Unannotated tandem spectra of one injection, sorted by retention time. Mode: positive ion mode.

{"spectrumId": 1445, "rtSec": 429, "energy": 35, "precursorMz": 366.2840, "ions": {"249.092": 100, "322.003": 37, "185.117": 14, "288.305": 13, "162.197": 11, "320.045": 11, "186.195": 10, "237.223": 9, "304.087": 8, "175.173": 7, "203.003": 6, "342.982": 6, "349.056": 5, "338.937": 4, "212.025": 4, "277.112": 4, "277.894": 4, "266.233": 4, "231.840": 4, "348.046": 3, "276.089": 3, "306.022": 3}}

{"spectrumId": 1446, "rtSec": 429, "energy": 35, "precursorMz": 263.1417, "ions": {"146.078": 100, "245.065": 11, "227.950": 5, "134.064": 4, "199.099": 3, "246.041": 3, "217.107": 3, "129.166": 3, "226.985": 3}}

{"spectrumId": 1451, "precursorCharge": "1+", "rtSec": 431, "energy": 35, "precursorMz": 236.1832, "ions": {"166.202": 100, "218.068": 55, "180.209": 32, "179.085": 21, "151.065": 19, "176.140": 14, "188.949": 11, "227.241": 10, "221.000": 9, "159.157": 8, "206.235": 7, "190.177": 6, "208.265": 4, "195.013": 4, "192.170": 4, "129.980": 3, "125.920": 3, "182.096": 3}}

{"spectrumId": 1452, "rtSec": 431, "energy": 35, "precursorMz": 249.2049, "ions": {"173.047": 100, "230.995": 15, "117.121": 12, "118.116": 12, "175.026": 9, "189.137": 4, "202.994": 2, "191.063": 2, "159.095": 2}}

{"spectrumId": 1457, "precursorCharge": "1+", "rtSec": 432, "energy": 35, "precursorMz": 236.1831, "ions": {"166.187": 100, "218.038": 19, "190.087": 13, "172.047": 10, "178.993": 6, "219.107": 5, "201.061": 4, "206.180": 3, "191.998": 3, "147.103": 2, "190.951": 2, "146.126": 2, "209.806": 2}}

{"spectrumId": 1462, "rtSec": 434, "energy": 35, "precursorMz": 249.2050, "ions": {"173.191": 100, "114.992": 35, "117.095": 13, "231.038": 13, "174.958": 10, "101.069": 6, "203.156": 4, "189.000": 2, "220.997": 2}}

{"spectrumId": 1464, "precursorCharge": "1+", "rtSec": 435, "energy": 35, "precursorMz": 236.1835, "ions": {"166.197": 100, "180.192": 33, "218.085": 30, "176.207": 27, "151.184": 17, "190.128": 16, "159.048": 12, "220.978": 6, "148.138": 5, "179.163": 5, "118.149": 4, "202.249": 4, "167.133": 3, "139.156": 2, "219.223": 2}}

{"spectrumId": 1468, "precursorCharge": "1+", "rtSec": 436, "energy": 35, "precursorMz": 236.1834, "ions": {"218.012": 100, "180.227": 47, "190.169": 45, "191.213": 27, "151.171": 22, "176.132": 19, "173.071": 16, "171.905": 15, "194.039": 13, "135.029": 11, "147.147": 11, "163.980": 10, "159.069": 9, "177.100": 4, "137.929": 3, "195.174": 3}}

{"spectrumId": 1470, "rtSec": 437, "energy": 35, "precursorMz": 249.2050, "ions": {"173.025": 100, "117.051": 10, "231.025": 8, "101.121": 5, "118.123": 5, "133.076": 2}}

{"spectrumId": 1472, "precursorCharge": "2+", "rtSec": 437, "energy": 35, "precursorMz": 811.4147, "ions": {"736.991": 100, "736.349": 68, "680.450": 50, "679.764": 30, "788.121": 23, "1164.514": 22, "666.091": 21, "722.657": 18, "1165.590": 17, "793.498": 15, "1065.462": 11, "1066.509": 8, "801.733": 8, "788.879": 7, "1222.602": 7, "1221.567": 6, "994.446": 6, "737.901": 5, "723.482": 5, "1166.767": 4, "681.406": 4, "727.970": 4}}

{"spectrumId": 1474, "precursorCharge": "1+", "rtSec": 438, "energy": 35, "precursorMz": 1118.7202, "ions": {"681.570": 100}}

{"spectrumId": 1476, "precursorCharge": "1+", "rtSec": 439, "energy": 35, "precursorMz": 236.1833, "ions": {"166.206": 100, "218.217": 39, "190.166": 20, "176.163": 14, "180.104": 14, "151.195": 11, "122.837": 6, "219.131": 6, "130.055": 6, "152.065": 4, "159.115": 4, "195.237": 2, "221.211": 2, "200.022": 2}}

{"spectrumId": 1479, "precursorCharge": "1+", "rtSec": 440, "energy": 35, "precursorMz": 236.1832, "ions": {"166.213": 100, "218.213": 36, "176.103": 20, "159.185": 20, "180.111": 19, "179.069": 14, "168.122": 10, "219.000": 10, "208.129": 7, "214.967": 4, "205.794": 3, "192.977": 3, "170.170": 3, "190.917": 3}}

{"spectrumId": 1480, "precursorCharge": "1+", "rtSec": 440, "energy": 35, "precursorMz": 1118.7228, "ions": {"681.707": 100}}

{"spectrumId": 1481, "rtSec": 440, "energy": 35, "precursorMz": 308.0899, "ions": {"179.181": 100, "162.145": 25, "280.013": 21, "244.078": 18, "233.082": 16, "266.074": 7, "290.097": 7, "202.090": 6, "245.154": 3, "144.003": 3, "209.215": 2}}

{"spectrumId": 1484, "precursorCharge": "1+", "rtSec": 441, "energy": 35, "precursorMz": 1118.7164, "ions": {"1005.155": 100, "1100.594": 52, "676.094": 41}}

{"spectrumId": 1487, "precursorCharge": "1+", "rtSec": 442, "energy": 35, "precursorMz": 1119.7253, "ions": {"996.028": 100}}

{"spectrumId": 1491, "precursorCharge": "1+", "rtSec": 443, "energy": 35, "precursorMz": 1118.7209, "ions": {"1060.524": 100}}

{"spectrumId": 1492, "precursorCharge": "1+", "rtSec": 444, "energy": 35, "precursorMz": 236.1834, "ions": {"166.132": 100, "218.036": 57, "180.017": 28, "218.990": 19, "179.027": 19, "151.126": 15, "190.124": 7, "204.128": 7, "164.134": 6, "176.006": 4, "208.186": 4, "159.028": 4}}

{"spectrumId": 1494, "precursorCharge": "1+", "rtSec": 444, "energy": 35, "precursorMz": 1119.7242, "ions": {"649.831": 100, "683.640": 39}}

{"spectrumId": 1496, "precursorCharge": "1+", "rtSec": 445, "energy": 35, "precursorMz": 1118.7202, "ions": {"680.684": 100, "631.323": 95, "1059.912": 32, "1101.017": 24}}

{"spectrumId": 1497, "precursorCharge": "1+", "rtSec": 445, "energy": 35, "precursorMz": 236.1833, "ions": {"86.100": 100, "87.122": 58, "166.174": 3}}

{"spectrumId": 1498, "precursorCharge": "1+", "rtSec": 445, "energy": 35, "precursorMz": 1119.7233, "ions": {"940.750": 100, "987.760": 82, "1102.052": 67, "408.207": 44, "486.329": 12}}

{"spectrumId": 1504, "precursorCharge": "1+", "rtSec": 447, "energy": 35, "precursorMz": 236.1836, "ions": {"166.212": 100, "218.073": 20, "218.915": 19, "227.018": 18, "208.182": 15, "176.186": 12, "221.220": 9, "119.145": 9, "159.165": 7, "192.193": 6, "125.942": 6, "204.065": 5, "190.218": 4, "194.092": 2}}

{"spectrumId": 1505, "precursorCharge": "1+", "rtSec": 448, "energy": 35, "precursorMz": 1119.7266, "ions": {"712.273": 100, "962.520": 97, "1055.122": 80, "894.683": 65}}

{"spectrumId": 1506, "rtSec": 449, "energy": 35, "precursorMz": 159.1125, "ions": {"141.065": 100, "142.130": 24, "131.096": 12, "117.084": 9, "149.987": 9, "118.135": 6, "115.084": 6, "114.033": 5, "127.148": 4, "112.977": 4, "97.063": 4, "98.926": 3, "72.075": 3, "129.075": 2}}

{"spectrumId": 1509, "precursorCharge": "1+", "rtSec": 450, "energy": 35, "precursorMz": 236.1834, "ions": {"166.116": 100, "180.170": 34, "158.937": 24, "218.196": 17, "219.049": 14, "150.942": 10, "130.139": 8, "146.187": 7, "207.887": 6, "199.798": 5, "204.167": 5, "88.014": 5, "179.190": 4, "195.033": 4, "135.936": 2, "141.145": 2}}

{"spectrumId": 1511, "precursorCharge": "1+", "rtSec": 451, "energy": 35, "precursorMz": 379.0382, "ions": {"310.964": 100, "309.999": 32}}

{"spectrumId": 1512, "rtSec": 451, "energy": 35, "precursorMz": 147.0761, "ions": {"130.092": 100}}

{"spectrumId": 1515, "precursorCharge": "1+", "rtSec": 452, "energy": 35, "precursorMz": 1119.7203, "ions": {"1073.652": 100, "803.941": 26, "652.993": 15, "1075.776": 15}}

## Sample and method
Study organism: Brassica oleracea var. capitata
Mass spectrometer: LTQ-FT (Thermo Fisher Scientific)
This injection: cultivar: Teruyoshi; organism: Brassica oleracea var. capitata; tissue: leaf
Project: Comparison of leaf metabolites among cabbage varieties
